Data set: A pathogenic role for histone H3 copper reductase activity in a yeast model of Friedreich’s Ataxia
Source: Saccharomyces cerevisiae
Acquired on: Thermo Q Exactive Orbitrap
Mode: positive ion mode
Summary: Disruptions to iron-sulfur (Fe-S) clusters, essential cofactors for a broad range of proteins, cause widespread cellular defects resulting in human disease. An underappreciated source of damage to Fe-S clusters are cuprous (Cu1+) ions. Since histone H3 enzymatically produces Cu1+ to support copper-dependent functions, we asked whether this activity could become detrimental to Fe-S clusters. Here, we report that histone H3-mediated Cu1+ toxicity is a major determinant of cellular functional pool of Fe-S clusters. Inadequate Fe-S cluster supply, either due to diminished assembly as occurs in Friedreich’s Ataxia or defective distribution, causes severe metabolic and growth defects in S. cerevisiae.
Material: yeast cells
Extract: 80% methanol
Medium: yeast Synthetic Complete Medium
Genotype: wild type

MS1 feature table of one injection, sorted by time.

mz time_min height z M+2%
217.1181 5.37 1.8e7 1 1
310.1756 5.37 1.6e7 1 2
282.1193 5.37 8.8e6 - -
159.0763 5.37 3.2e6 1 -
294.1808 5.37 2.5e6 1 -
322.1868 5.37 2.5e6 1 -
205.0822 5.37 2.3e6 - -
218.1134 5.37 2.2e6 1 15
221.1130 5.42 2.6e6 1 -
112.0508 5.42 2.3e6 1 -
174.0761 5.42 1.8e6 1 -
304.1431 5.42 1.5e6 1 -
244.0932 5.47 9.2e6 1 -
217.1544 5.47 8.3e6 1 -
194.0844 5.47 3.6e6 1 4
487.1776 5.47 1.6e6 1 -
157.0607 5.51 4.2e7 1 -
257.1856 5.51 3.9e6 1 -
146.0810 5.51 1.6e6 - -
419.1765 5.56 2.1e6 1 -
175.1078 5.61 3.0e7 1 -
253.1179 5.61 1.6e7 1 -
72.0814 5.61 8.0e6 1 -
257.1241 5.61 7.6e6 1 -
176.0831 5.61 6.2e6 - -
176.1148 5.61 2.5e6 - -
176.1018 5.65 2.2e6 - -
118.0819 5.65 1.6e6 - -
118.0864 5.70 2.2e8 1 -
119.0897 5.70 1.3e7 1 -
218.1020 5.70 6.8e6 1 -
112.0759 5.70 5.8e6 1 -
176.0292 5.70 4.1e6 1 -
351.1756 5.70 1.6e6 1 -
176.0915 5.74 9.6e8 1 1
288.2025 5.74 1.3e7 1 -
260.1965 5.74 1.2e7 1 -
158.0810 5.74 9.1e6 1 -
130.0862 5.74 6.6e6 1 -
177.0889 5.74 3.5e6 - -
152.0566 5.74 3.3e6 1 -
147.0762 5.74 1.5e6 - -
364.2071 5.79 8.0e6 1 -
176.0841 5.79 7.1e6 - -
176.0852 5.79 6.8e6 - -
176.0648 5.79 5.6e6 - -
176.1544 5.79 3.1e6 1 -
176.0805 5.79 2.8e6 - -
176.1202 5.79 2.2e6 - -
176.1065 5.79 1.9e6 - -
176.0735 5.79 1.7e6 - -
116.0707 5.84 4.5e8 1 -
176.0308 5.84 3.4e6 - -
70.0657 5.84 2.7e6 - -
291.1544 5.84 2.4e6 - -
176.0679 5.84 2.1e6 - -
448.3122 5.84 1.8e6 1 -
116.0843 5.89 8.1e6 1 -
116.0552 5.89 3.4e6 1 -
116.0522 5.89 2.1e6 - -
70.0658 5.93 6.7e6 1 -
116.1031 5.93 3.5e6 1 -
189.1508 5.93 1.8e6 - -
116.0371 5.98 7.1e6 1 -
116.0829 5.98 6.0e6 1 25
117.0677 5.98 4.7e6 - -
189.1194 5.98 4.3e6 - -
293.1351 5.98 1.9e6 1 -
170.0923 5.98 1.7e6 - -
189.0548 5.98 1.6e6 - -
116.0706 6.02 1.2e9 1 -
189.1230 6.02 4.2e8 1 -
117.0739 6.02 7.1e7 1 -
377.2387 6.02 4.2e7 1 2
231.1336 6.02 1.4e7 1 -
126.0913 6.02 3.5e6 - -
190.1204 6.02 2.9e6 - -
211.1049 6.02 2.7e6 1 -
304.1861 6.02 2.5e6 1 -
116.0851 6.07 5.8e6 1 -
116.0650 6.07 3.9e6 1 -
116.0637 6.07 2.7e6 - -
116.0386 6.07 2.4e6 1 -
116.0663 6.12 1.0e7 1 -
116.0563 6.12 8.5e6 1 -
117.0680 6.12 3.9e6 - -
116.0620 6.12 3.0e6 - -
122.0811 6.12 1.6e6 - -
116.0729 6.17 6.8e7 - -
116.0674 6.17 2.1e7 - -
116.0753 6.17 9.0e6 - -
165.0544 6.17 5.8e6 1 -
182.0811 6.21 1.1e8 1 -
173.0919 6.21 7.2e6 1 -
136.0755 6.21 6.3e6 1 -
245.1604 6.21 5.2e6 1 -
284.1348 6.26 4.4e6 1 -
248.1238 6.26 2.6e6 1 -
327.1576 6.26 2.5e6 1 5
207.0974 6.26 2.4e6 - -
261.1441 6.26 2.1e6 1 -
180.0687 6.26 2.1e6 - -
176.0917 6.31 8.8e6 - -
244.1289 6.31 5.0e6 1 -
371.1126 6.31 2.3e6 1 -
239.1023 6.31 1.9e6 - -
256.0812 6.36 9.2e7 1 1
124.0394 6.36 1.2e7 1 -
243.1086 6.36 5.8e6 1 -
166.0531 6.40 5.6e7 1 5
283.1219 6.40 2.1e7 - -
217.1545 6.40 6.6e6 1 -
102.1281 6.40 2.6e6 1 -
203.1025 6.40 2.6e6 1 -
350.1011 6.40 2.5e6 1 -
347.2283 6.40 1.8e6 1 -
385.1686 6.40 1.6e6 1 -
274.1870 6.45 2.4e7 1 1
385.1283 6.45 1.4e7 1 4
147.0763 6.45 4.1e6 1 -
249.1079 6.45 1.5e6 1 -
205.1182 6.50 6.6e6 1 -
272.1336 6.50 3.8e6 1 -
190.1073 6.50 3.0e6 1 -
246.1811 6.55 2.2e7 1 1
104.0709 6.55 1.0e7 1 -
355.2335 6.55 8.6e6 1 2
178.1206 6.55 6.3e6 2 -
247.1286 6.55 2.5e6 - -
298.0951 6.55 1.5e6 1 -
386.1646 6.60 2.4e6 1 -
132.0655 6.65 1.5e8 1 1
114.0552 6.65 3.0e7 1 -
133.0688 6.65 8.6e6 1 -
429.1545 6.70 5.8e6 1 3
343.1529 6.70 4.8e6 1 4
197.1032 6.70 3.0e6 1 -
331.2083 6.70 1.7e6 1 -
344.0906 6.74 9.5e6 1 4
270.1193 6.74 6.5e6 1 -
225.0868 6.74 3.3e6 1 -
314.1230 6.74 2.0e6 1 -
168.0766 6.79 6.3e6 1 -
292.0956 6.79 3.9e6 1 4
284.1254 6.79 2.5e6 1 5
177.0869 6.79 2.0e6 - -
230.1133 6.79 1.7e6 1 -
117.0660 6.79 1.5e6 - -
205.0682 6.84 8.1e6 1 1
275.1346 6.84 5.8e6 1 -
188.1029 6.84 5.5e6 1 -
282.1180 6.84 4.3e6 - -
143.0814 6.84 4.3e6 1 -
183.0863 6.84 2.9e6 1 -
337.1686 6.84 2.3e6 1 4
234.1082 6.84 1.9e6 1 -
198.2089 6.84 1.7e6 2 -
303.2022 6.84 1.7e6 1 -
106.0866 6.89 5.5e6 - -
102.0551 6.89 4.6e6 - -
332.0748 6.89 2.9e6 - -
212.0949 6.94 5.2e7 1 4
349.1170 6.94 1.7e7 1 4
74.0606 6.94 5.7e6 1 -
307.1216 6.94 4.9e6 1 22
190.0820 6.94 2.0e6 - -
201.0157 6.94 1.9e6 - -
171.1127 6.94 1.9e6 1 -
389.1036 6.94 1.7e6 1 -
247.1284 6.98 4.3e6 1 -
318.1290 6.98 3.4e6 - -
120.0688 6.98 3.0e6 - -
120.0831 6.98 2.9e6 - -
331.1526 6.98 2.3e6 1 -
293.0795 6.98 2.2e6 - -
120.0739 6.98 1.6e6 - -
320.0735 6.98 1.6e6 - -
120.0656 7.03 8.2e8 1 1
121.0688 7.03 3.8e7 1 -
74.0606 7.03 1.4e7 1 -
178.0707 7.03 8.7e6 1 -
227.1021 7.03 7.5e6 1 -
103.0586 7.03 2.0e6 1 -
156.0690 7.07 4.6e6 - -
120.0312 7.07 3.8e6 - -
156.0668 7.07 2.2e6 - -
367.1637 7.07 2.1e6 1 -
331.9881 7.07 1.6e6 3 -
156.0701 7.12 6.5e6 - -
368.0623 7.12 4.9e6 - -
156.0569 7.12 4.1e6 1 -
156.0766 7.17 1.0e9 1 -
110.0715 7.17 4.3e7 1 -
311.1453 7.17 1.8e7 1 -
157.0733 7.17 9.7e6 1 -
174.0871 7.17 4.2e6 1 -
157.0740 7.21 1.0e7 1 4
156.0832 7.21 9.5e6 - -
189.0868 7.21 8.0e6 1 -
156.0548 7.21 6.1e6 1 -
